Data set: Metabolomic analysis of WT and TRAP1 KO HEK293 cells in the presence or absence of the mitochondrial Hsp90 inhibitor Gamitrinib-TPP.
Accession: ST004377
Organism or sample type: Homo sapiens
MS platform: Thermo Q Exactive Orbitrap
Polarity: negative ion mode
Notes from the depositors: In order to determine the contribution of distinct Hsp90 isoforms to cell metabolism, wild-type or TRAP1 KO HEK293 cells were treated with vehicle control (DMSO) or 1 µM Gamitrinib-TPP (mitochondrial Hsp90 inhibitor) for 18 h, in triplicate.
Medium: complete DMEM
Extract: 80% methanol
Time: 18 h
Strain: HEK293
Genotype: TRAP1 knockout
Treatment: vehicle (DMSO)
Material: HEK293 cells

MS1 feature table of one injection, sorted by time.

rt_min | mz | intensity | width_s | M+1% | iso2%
12.61 | 155.035 | 3.3e4 | 20 | - | -
12.61 | 133.034 | 2.5e4 | 7 | - | -
12.63 | 319.037 | 3.0e5 | 6 | - | -
12.63 | 360.016 | 2.6e5 | 8 | - | -
12.63 | 306.989 | 1.8e5 | 8 | - | -
12.63 | 348.912 | 1.8e5 | 5 | - | -
12.63 | 113.044 | 1.7e5 | 24 | - | -
12.63 | 253.924 | 1.4e5 | 5 | - | -
12.63 | 231.028 | 1.4e5 | 11 | - | -
12.63 | 224.024 | 1.0e5 | 15 | - | -
12.63 | 260.976 | 9.8e4 | 6 | - | -
12.63 | 408.879 | 7.9e4 | 5 | - | -
12.63 | 367.972 | 6.0e4 | 9 | - | -
12.63 | 441.961 | 5.1e4 | 6 | - | -
12.63 | 200.943 | 4.3e4 | 5 | - | -
12.63 | 151.521 | 3.3e4 | 9 | - | -
12.63 | 140.994 | 2.7e4 | 18 | - | -
12.65 | 326.934 | 2.7e5 | 5 | - | -
12.65 | 329.951 | 2.5e5 | 5 | - | -
12.65 | 308.006 | 2.5e5 | 9 | - | -
12.65 | 374.847 | 2.2e5 | 4 | - | -
12.65 | 332.891 | 1.8e5 | 4 | - | -
12.65 | 481.090 | 1.4e5 | 8 | - | -
12.65 | 296.869 | 1.2e5 | 5 | - | -
12.65 | 272.924 | 1.2e5 | 5 | - | -
12.65 | 315.879 | 1.1e5 | 5 | - | -
12.65 | 726.043 | 9.9e4 | 6 | - | -
12.65 | 298.932 | 9.1e4 | 4 | - | -
12.65 | 427.964 | 7.5e4 | 5 | - | -
12.65 | 420.037 | 7.2e4 | 5 | - | -
12.65 | 381.043 | 6.8e4 | 8 | - | -
12.65 | 347.961 | 6.7e4 | 4 | - | -
12.65 | 252.018 | 5.6e4 | 15 | - | -
12.65 | 406.901 | 4.6e4 | 6 | - | -
12.65 | 405.128 | 3.9e4 | 8 | - | -
12.65 | 154.995 | 3.2e4 | 18 | - | -
12.67 | 124.040 | 2.1e5 | 118 | - | -
12.67 | 405.983 | 1.9e5 | 8 | - | -
12.67 | 255.913 | 1.7e5 | 5 | - | -
12.67 | 336.887 | 1.5e5 | 6 | - | -
12.67 | 256.910 | 1.2e5 | 6 | - | -
12.67 | 392.857 | 1.2e5 | 5 | - | -
12.67 | 241.060 | 8.1e4 | 15 | - | -
12.67 | 704.061 | 6.8e4 | 6 | - | -
12.67 | 256.918 | 5.9e4 | 6 | - | -
12.67 | 329.004 | 5.7e4 | 10 | - | -
12.67 | 347.040 | 4.1e4 | 10 | - | -
12.67 | 173.009 | 4.1e4 | 14 | - | -
12.69 | 523.999 | 1.7e5 | 8 | - | -
12.69 | 364.945 | 1.4e5 | 6 | - | -
12.69 | 158.925 | 8.9e4 | 8 | - | -
12.69 | 454.839 | 6.8e4 | 5 | - | -
12.69 | 272.018 | 6.2e4 | 6 | - | -
12.69 | 209.013 | 4.6e4 | 26 | - | -
12.69 | 503.959 | 4.5e4 | 8 | - | -
12.69 | 138.980 | 4.1e4 | 13 | - | -
12.69 | 233.155 | 3.6e4 | 27 | - | -
12.69 | 378.887 | 2.9e4 | 11 | - | -
12.71 | 402.995 | 1.5e5 | 6 | - | -
12.71 | 261.029 | 5.5e4 | 16 | - | -
12.71 | 244.005 | 4.2e4 | 10 | - | -
12.74 | 193.953 | 2.1e5 | 40 | - | -
12.74 | 280.036 | 7.0e4 | 23 | - | -
12.74 | 424.966 | 7.0e4 | 8 | - | -
12.74 | 106.041 | 6.9e4 | 40 | - | -
12.74 | 176.951 | 6.0e4 | 10 | - | -
12.74 | 91.030 | 5.5e4 | 44 | - | -
12.74 | 154.975 | 4.8e4 | 14 | - | -
12.74 | 176.925 | 4.8e4 | 9 | - | -
12.74 | 526.833 | 4.5e4 | 32 | - | -
12.74 | 178.884 | 4.4e4 | 8 | - | -
12.74 | 236.957 | 4.2e4 | 8 | - | -
12.74 | 221.066 | 3.5e4 | 48 | - | -
12.74 | 289.999 | 3.4e4 | 22 | - | -
12.76 | 178.940 | 2.9e5 | 18 | - | -
12.76 | 189.052 | 1.9e5 | 19 | - | -
12.76 | 385.972 | 1.2e5 | 21 | - | -
12.76 | 428.857 | 1.0e5 | 37 | - | -
12.76 | 330.880 | 9.5e4 | 49 | - | -
12.76 | 706.822 | 7.7e4 | 23 | - | -
12.76 | 308.058 | 4.6e4 | 23 | - | -
12.76 | 409.146 | 4.2e4 | 39 | - | -
12.78 | 73.030 | 2.6e5 | 90 | - | -
12.78 | 158.925 | 2.6e5 | 19 | - | -
12.78 | 122.025 | 1.2e5 | 403 | - | -
12.78 | 147.020 | 9.8e4 | 98 | - | -
12.78 | 652.762 | 9.5e4 | 22 | - | -
12.78 | 245.007 | 7.7e4 | 14 | - | -
12.78 | 214.996 | 6.9e4 | 13 | - | -
12.78 | 684.840 | 6.4e4 | 10 | - | -
12.78 | 171.103 | 6.4e4 | 438 | - | -
12.78 | 538.819 | 6.0e4 | 10 | - | -
12.78 | 142.026 | 5.7e4 | 10 | - | -
12.78 | 169.026 | 3.6e4 | 65 | - | -
12.78 | 73.233 | 3.5e4 | 21 | - | -
12.78 | 220.887 | 3.5e4 | 8 | - | -
12.78 | 207.051 | 3.1e4 | 35 | - | -
12.78 | 806.768 | 3.1e4 | 10 | - | -
12.78 | 120.032 | 3.0e4 | 25 | - | -
12.78 | 122.966 | 3.0e4 | 17 | - | -
12.78 | 495.867 | 2.9e4 | 5 | - | -
12.78 | 238.982 | 2.9e4 | 15 | - | -
12.80 | 198.918 | 3.3e5 | 50 | - | -
12.80 | 146.028 | 2.2e5 | 25 | - | -
12.80 | 124.991 | 7.1e4 | 33 | - | -
12.80 | 197.895 | 5.9e4 | 44 | - | -
12.80 | 322.045 | 4.2e4 | 19 | - | -
12.80 | 159.965 | 3.0e4 | 15 | - | -
12.82 | 140.977 | 3.0e5 | 27 | - | -
12.82 | 586.857 | 1.6e5 | 13 | - | -
12.82 | 608.839 | 1.4e5 | 30 | - | -
12.82 | 398.886 | 1.2e5 | 19 | - | -
12.82 | 496.863 | 8.7e4 | 14 | - | -
12.82 | 392.905 | 7.1e4 | 21 | - | -
12.82 | 414.886 | 5.4e4 | 40 | - | -
12.82 | 489.994 | 5.0e4 | 18 | - | -
12.82 | 167.046 | 4.3e4 | 45 | - | -
12.82 | 490.881 | 3.2e4 | 5 | - | -
12.82 | 512.863 | 3.2e4 | 13 | - | -
12.82 | 750.746 | 2.8e4 | 14 | - | -
12.84 | 194.934 | 1.6e5 | 17 | - | -
12.84 | 96.994 | 1.6e5 | 9 | - | -
12.84 | 192.014 | 1.3e5 | 27 | - | -
12.84 | 195.017 | 1.1e5 | 14 | - | -
12.84 | 232.902 | 9.8e4 | 52 | - | -
12.84 | 292.941 | 9.3e4 | 26 | - | -
12.84 | 514.825 | 7.9e4 | 22 | - | -
12.84 | 139.980 | 7.7e4 | 27 | - | -
12.84 | 415.846 | 7.5e4 | 15 | - | -
12.84 | 730.768 | 5.9e4 | 28 | - | -
12.84 | 96.983 | 4.0e4 | 13 | - | -
12.84 | 142.975 | 3.8e4 | 21 | - | -
12.84 | 96.957 | 3.7e4 | 24 | - | -
12.84 | 176.998 | 3.7e4 | 19 | - | -
12.84 | 292.902 | 3.5e4 | 23 | - | -
12.84 | 187.002 | 3.3e4 | 10 | - | -
12.84 | 274.913 | 3.1e4 | 30 | - | -
12.84 | 535.787 | 2.7e4 | 8 | - | -
12.86 | 135.045 | 1.5e5 | 17 | - | -
12.86 | 123.009 | 7.0e4 | 135 | - | -
12.86 | 164.957 | 4.9e4 | 32 | - | -
12.88 | 194.961 | 7.8e4 | 13 | - | -
12.88 | 177.940 | 5.4e4 | 14 | - | -
12.88 | 192.023 | 4.4e4 | 23 | - | -
12.88 | 554.782 | 3.6e4 | 18 | - | -
12.88 | 130.040 | 3.3e4 | 9 | - | -
12.88 | 250.145 | 2.4e4 | 6 | - | -
12.91 | 454.977 | 1.1e5 | 21 | - | -
12.91 | 195.020 | 8.0e4 | 22 | - | -
12.91 | 175.025 | 7.7e4 | 12 | - | -
12.91 | 139.938 | 5.1e4 | 35 | - | -
12.91 | 139.999 | 3.2e4 | 19 | - | -
12.91 | 674.746 | 3.1e4 | 17 | - | -
12.91 | 182.046 | 3.0e4 | 35 | - | -
12.91 | 154.026 | 2.6e4 | 14 | - | -
12.93 | 96.980 | 3.8e4 | 17 | - | -
12.93 | 119.031 | 3.3e4 | 372 | - | -
12.93 | 219.175 | 3.1e4 | 37 | - | -
12.93 | 128.031 | 2.8e4 | 14 | - | -
12.93 | 631.805 | 2.7e4 | 8 | - | -
12.95 | 96.975 | 6.9e4 | 27 | - | -
12.95 | 124.052 | 4.0e4 | 54 | - | -
12.97 | 160.025 | 7.1e4 | 19 | - | -
12.97 | 728.804 | 5.6e4 | 23 | - | -
12.97 | 96.977 | 4.6e4 | 28 | - | -
12.97 | 423.161 | 3.8e4 | 30 | - | -
12.97 | 826.785 | 3.2e4 | 12 | - | -
12.97 | 148.015 | 2.5e4 | 9 | - | -
12.99 | 171.139 | 6.0e4 | 380 | - | -
12.99 | 828.750 | 3.8e4 | 14 | - | -
12.99 | 339.200 | 3.1e4 | 16 | - | -
13.01 | 632.787 | 1.2e5 | 36 | - | -
13.01 | 630.824 | 1.1e5 | 39 | - | -
13.01 | 458.853 | 1.0e5 | 44 | - | -
13.01 | 289.116 | 5.1e4 | 14 | - | -
13.01 | 296.895 | 4.9e4 | 50 | - | -
13.01 | 128.072 | 2.8e4 | 12 | - | -
13.04 | 436.828 | 7.5e4 | 37 | - | -
13.04 | 162.956 | 5.3e4 | 25 | - | -
13.04 | 654.769 | 5.2e4 | 30 | - | -
13.04 | 156.013 | 3.3e4 | 43 | - | -
13.04 | 476.958 | 2.3e4 | 12 | - | -
13.06 | 548.815 | 3.7e4 | 35 | - | -
13.06 | 118.041 | 3.0e4 | 23 | - | -
13.06 | 560.804 | 2.7e4 | 9 | - | -
13.08 | 335.879 | 1.0e5 | 27 | - | -
13.08 | 336.877 | 6.5e4 | 20 | - | -
13.08 | 572.792 | 5.7e4 | 29 | - | -
13.08 | 197.012 | 3.8e4 | 29 | - | -
13.08 | 492.823 | 3.5e4 | 22 | - | -
13.08 | 140.047 | 3.2e4 | 56 | - | -
13.08 | 292.946 | 2.6e4 | 13 | - | -
13.10 | 432.857 | 2.1e5 | 37 | - | -
13.10 | 752.753 | 4.2e4 | 32 | - | -
13.10 | 184.062 | 4.1e4 | 394 | - | -
13.10 | 396.843 | 3.2e4 | 14 | - | -
13.10 | 119.039 | 2.8e4 | 13 | - | -
13.10 | 96.981 | 2.7e4 | 18 | - | -
13.10 | 190.036 | 2.7e4 | 13 | - | -
13.10 | 360.876 | 2.3e4 | 18 | - | -
13.12 | 534.805 | 2.0e5 | 39 | - | -
13.12 | 532.842 | 1.8e5 | 48 | - | -
13.12 | 103.004 | 1.5e5 | 36 | - | -
13.12 | 102.031 | 3.0e4 | 44 | - | -
13.14 | 474.813 | 1.4e5 | 26 | - | -
13.14 | 172.025 | 5.2e4 | 26 | - | -
13.14 | 142.026 | 4.4e4 | 18 | - | -
13.14 | 159.103 | 3.7e4 | 58 | - | -
13.14 | 583.796 | 3.0e4 | 14 | - | -
13.14 | 173.046 | 2.5e4 | 12 | - | -
13.17 | 387.010 | 1.0e5 | 16 | - | -
13.17 | 378.887 | 4.4e4 | 56 | - | -
13.17 | 302.958 | 3.0e4 | 5 | - | -
13.17 | 205.072 | 2.9e4 | 21 | - | -
13.17 | 90.011 | 2.5e4 | 21 | - | -
13.19 | 352.890 | 2.6e5 | 22 | - | -
13.19 | 289.033 | 2.5e5 | 17 | - | -
13.19 | 284.947 | 1.6e5 | 13 | - | -
13.19 | 241.060 | 1.1e5 | 35 | - | -
13.19 | 365.120 | 6.1e4 | 14 | - | -
13.19 | 120.020 | 4.5e4 | 56 | - | -
13.19 | 412.858 | 3.6e4 | 18 | - | -
13.19 | 153.056 | 2.5e4 | 18 | - | -
13.21 | 135.045 | 1.3e5 | 138 | - | -
13.21 | 145.008 | 4.8e4 | 9 | - | -
13.21 | 119.025 | 4.4e4 | 155 | - | -
13.21 | 652.806 | 4.1e4 | 29 | - | -
13.21 | 155.021 | 3.0e4 | 17 | - | -
13.21 | 167.046 | 2.8e4 | 25 | - | -
13.21 | 237.902 | 2.6e4 | 16 | - | -
13.23 | 504.053 | 1.5e5 | 13 | 19 | -
13.23 | 264.109 | 4.7e4 | 16 | - | -
13.23 | 173.009 | 4.3e4 | 31 | - | -
13.23 | 526.035 | 4.3e4 | 13 | - | -
13.23 | 139.051 | 3.9e4 | 121 | - | -
13.23 | 154.026 | 2.4e4 | 9 | - | -
13.25 | 480.982 | 2.0e5 | 16 | - | -
13.25 | 194.997 | 6.7e4 | 40 | - | -
13.25 | 133.053 | 4.9e4 | 9 | - | -
13.25 | 466.043 | 4.7e4 | 16 | - | -
13.25 | 280.983 | 2.6e4 | 8 | - | -
13.25 | 156.042 | 2.5e4 | 25 | - | -
13.27 | 133.008 | 2.0e5 | 10 | - | -
13.27 | 450.839 | 4.4e4 | 25 | - | -
13.27 | 428.057 | 3.9e4 | 13 | - | -
13.27 | 624.016 | 3.2e4 | 12 | - | -
13.27 | 198.959 | 2.8e4 | 18 | - | -
13.27 | 128.072 | 2.7e4 | 18 | - | -
13.27 | 498.846 | 2.6e4 | 26 | - | -
13.30 | 239.077 | 3.3e5 | 5 | - | -
13.30 | 179.056 | 3.2e5 | 5 | - | -
13.30 | 168.043 | 2.9e5 | 5 | - | -
13.30 | 154.928 | 2.8e5 | 6 | - | -
13.30 | 124.007 | 2.4e5 | 5 | - | -
13.30 | 98.967 | 1.9e5 | 6 | - | -
13.30 | 188.057 | 1.7e5 | 14 | - | -
13.30 | 606.077 | 1.3e5 | 6 | - | -
13.30 | 166.018 | 1.1e5 | 6 | - | -
13.30 | 96.960 | 9.9e4 | 4 | - | -
13.30 | 280.036 | 9.6e4 | 5 | - | -
13.30 | 281.979 | 9.5e4 | 17 | - | -
13.30 | 156.925 | 8.6e4 | 9 | - | -
13.30 | 404.054 | 8.4e4 | 16 | - | -
13.30 | 307.080 | 7.2e4 | 6 | - | -
13.30 | 277.033 | 6.8e4 | 5 | - | -
13.30 | 104.035 | 5.0e4 | 19 | - | -
13.30 | 241.012 | 4.3e4 | 17 | - | -
13.30 | 118.970 | 3.4e4 | 87 | - | -
13.30 | 194.989 | 2.3e4 | 5 | - | -
13.32 | 96.995 | 4.7e4 | 17 | - | -
13.32 | 392.060 | 3.9e4 | 16 | - | -
13.32 | 238.094 | 3.3e4 | 10 | - | -
13.32 | 128.031 | 2.6e4 | 25 | - | -
13.32 | 450.106 | 2.5e4 | 5 | - | -
13.34 | 96.974 | 1.0e5 | 10 | - | -
13.34 | 132.975 | 1.0e5 | 17 | - | -
13.34 | 574.800 | 4.5e4 | 22 | - | -
13.34 | 167.002 | 4.0e4 | 35 | - | -
13.34 | 168.067 | 2.6e4 | 16 | - | -
13.34 | 164.035 | 2.4e4 | 40 | - | -
13.36 | 294.083 | 2.5e5 | 14 | 11 | -
13.36 | 434.864 | 1.8e5 | 38 | - | -
13.36 | 238.977 | 1.7e5 | 14 | - | -
13.36 | 194.943 | 1.4e5 | 18 | - | -
13.36 | 275.022 | 1.3e5 | 12 | - | -
13.36 | 454.839 | 1.2e5 | 35 | - | -
13.36 | 356.862 | 1.2e5 | 27 | - | -
13.36 | 476.821 | 5.1e4 | 27 | - | -
13.36 | 274.026 | 3.1e4 | 8 | - | -
13.36 | 207.051 | 3.0e4 | 15 | - | -
13.36 | 415.103 | 2.6e4 | 8 | - | -
13.36 | 169.994 | 2.6e4 | 12 | - | -
13.38 | 252.973 | 1.0e5 | 10 | - | -
13.38 | 237.981 | 4.5e4 | 13 | - | -
13.38 | 338.989 | 3.4e4 | 19 | - | -
13.38 | 129.970 | 3.0e4 | 61 | - | -
13.40 | 351.105 | 1.5e5 | 14 | - | -
13.40 | 254.936 | 9.4e4 | 19 | - | -
13.40 | 352.914 | 6.5e4 | 18 | - | -
13.40 | 554.825 | 4.9e4 | 23 | - | -
13.40 | 457.158 | 4.2e4 | 12 | - | -
13.40 | 449.082 | 4.1e4 | 13 | - | -
13.40 | 231.995 | 4.1e4 | 12 | - | -
13.40 | 350.950 | 3.8e4 | 13 | - | -
13.43 | 272.948 | 3.1e5 | 19 | - | -
13.43 | 133.018 | 3.0e5 | 17 | - | -
13.43 | 308.969 | 1.7e5 | 18 | - | -
13.43 | 133.021 | 1.5e5 | 13 | - | -
13.43 | 132.973 | 1.2e5 | 10 | - | -
13.43 | 303.012 | 1.0e5 | 12 | - | -
13.43 | 308.992 | 4.7e4 | 8 | - | -
13.43 | 89.008 | 4.3e4 | 367 | - | -
13.43 | 132.999 | 3.8e4 | 12 | - | -
13.43 | 182.046 | 3.1e4 | 7 | - | -
13.45 | 71.014 | 2.1e5 | 21 | - | -
13.47 | 235.992 | 1.0e5 | 18 | - | -
13.47 | 315.958 | 9.4e4 | 21 | - | -
13.47 | 319.044 | 7.8e4 | 27 | - | -
13.47 | 685.016 | 5.2e4 | 13 | - | -
13.47 | 133.028 | 3.2e4 | 9 | - | -
13.47 | 417.021 | 2.8e4 | 12 | - | -
13.47 | 238.911 | 2.7e4 | 25 | - | -
13.47 | 115.007 | 2.5e4 | 22 | - | -
13.49 | 210.008 | 2.6e5 | 17 | - | -
13.49 | 392.944 | 6.5e4 | 31 | - | -
13.49 | 313.969 | 6.4e4 | 18 | - | -
13.49 | 133.024 | 4.2e4 | 12 | - | -
13.49 | 393.935 | 3.2e4 | 14 | - | -
13.49 | 312.823 | 3.1e4 | 34 | - | -
13.51 | 314.966 | 2.5e5 | 15 | 13 | -
13.51 | 394.931 | 1.1e5 | 15 | - | -
13.51 | 535.038 | 4.6e4 | 12 | - | -
13.51 | 393.044 | 4.5e4 | 6 | - | -
13.51 | 362.051 | 4.4e4 | 13 | - | -
13.51 | 476.959 | 3.5e4 | 9 | - | -
13.51 | 384.957 | 2.7e4 | 9 | - | -
13.51 | 220.887 | 2.4e4 | 30 | - | -
13.53 | 326.935 | 6.7e4 | 18 | - | -
13.53 | 626.956 | 5.2e4 | 18 | - | -
13.53 | 324.946 | 4.6e4 | 12 | - | -
13.53 | 98.044 | 3.6e4 | 225 | - | -
13.53 | 472.909 | 3.2e4 | 10 | - | -
13.53 | 152.047 | 2.6e4 | 41 | - | -
13.53 | 84.009 | 2.6e4 | 18 | - | -
13.55 | 723.935 | 1.3e5 | 15 | - | -
13.55 | 745.917 | 7.5e4 | 15 | - | -
13.55 | 166.975 | 7.3e4 | 14 | - | -
13.55 | 281.464 | 5.7e4 | 18 | - | -
13.55 | 701.952 | 4.8e4 | 18 | - | -
13.55 | 378.982 | 4.4e4 | 18 | - | -
13.55 | 252.993 | 4.1e4 | 15 | - | -
13.55 | 641.921 | 4.1e4 | 17 | - | -
13.55 | 320.453 | 3.6e4 | 18 | - | -
13.55 | 185.155 | 2.3e4 | 22 | - | -
13.58 | 294.485 | 1.1e5 | 13 | - | -
13.58 | 174.993 | 8.0e4 | 18 | - | -
13.58 | 645.928 | 5.9e4 | 14 | - | -
13.58 | 349.054 | 5.2e4 | 22 | - | -
13.58 | 412.857 | 4.8e4 | 15 | - | -
13.58 | 454.977 | 4.2e4 | 13 | - | -
13.58 | 843.899 | 3.1e4 | 13 | - | -
13.58 | 663.904 | 3.0e4 | 10 | - | -
13.58 | 496.933 | 2.4e4 | 8 | - | -
13.60 | 264.474 | 1.5e5 | 14 | - | -
13.60 | 301.475 | 1.2e5 | 11 | - | -
13.60 | 182.997 | 1.2e5 | 28 | - | -
13.60 | 312.464 | 1.1e5 | 18 | 31 | -
13.60 | 311.470 | 1.0e5 | 15 | - | -
13.60 | 246.968 | 9.1e4 | 15 | - | -
13.60 | 643.031 | 5.6e4 | 6 | - | -
13.60 | 587.033 | 4.8e4 | 14 | - | -
13.60 | 265.148 | 4.7e4 | 81 | - | -
13.60 | 516.973 | 4.6e4 | 14 | 60 | -
13.60 | 767.900 | 3.6e4 | 19 | - | -
13.60 | 514.780 | 3.5e4 | 15 | - | -
13.60 | 126.500 | 3.5e4 | 10 | - | -
13.60 | 271.931 | 3.3e4 | 10 | - | -
13.60 | 154.026 | 2.6e4 | 32 | - | -
13.60 | 536.069 | 2.5e4 | 5 | - | -
13.62 | 416.966 | 1.3e5 | 11 | - | -
13.62 | 647.936 | 1.1e5 | 18 | - | -
13.62 | 337.000 | 7.1e4 | 17 | - | -
13.62 | 454.813 | 6.5e4 | 23 | - | -
13.62 | 472.823 | 3.9e4 | 56 | - | -
13.64 | 315.880 | 2.2e5 | 26 | 22 | -
13.64 | 583.969 | 1.0e5 | 13 | - | -
13.64 | 565.958 | 9.9e4 | 15 | - | -
13.64 | 549.953 | 7.6e4 | 14 | - | -
13.64 | 609.967 | 4.3e4 | 17 | - | -
13.64 | 543.945 | 3.7e4 | 19 | - | -
13.64 | 155.035 | 3.1e4 | 39 | - | -
13.64 | 329.951 | 2.9e4 | 12 | - | -
13.64 | 117.031 | 2.8e4 | 37 | - | -
13.66 | 500.973 | 1.5e5 | 14 | - | -
13.66 | 165.019 | 1.3e5 | 23 | - | -
13.66 | 434.814 | 1.3e5 | 21 | - | -
13.66 | 542.929 | 9.5e4 | 13 | - | -
13.66 | 256.918 | 9.5e4 | 30 | - | -
13.66 | 274.873 | 8.1e4 | 38 | - | -
13.66 | 452.824 | 7.1e4 | 19 | - | -
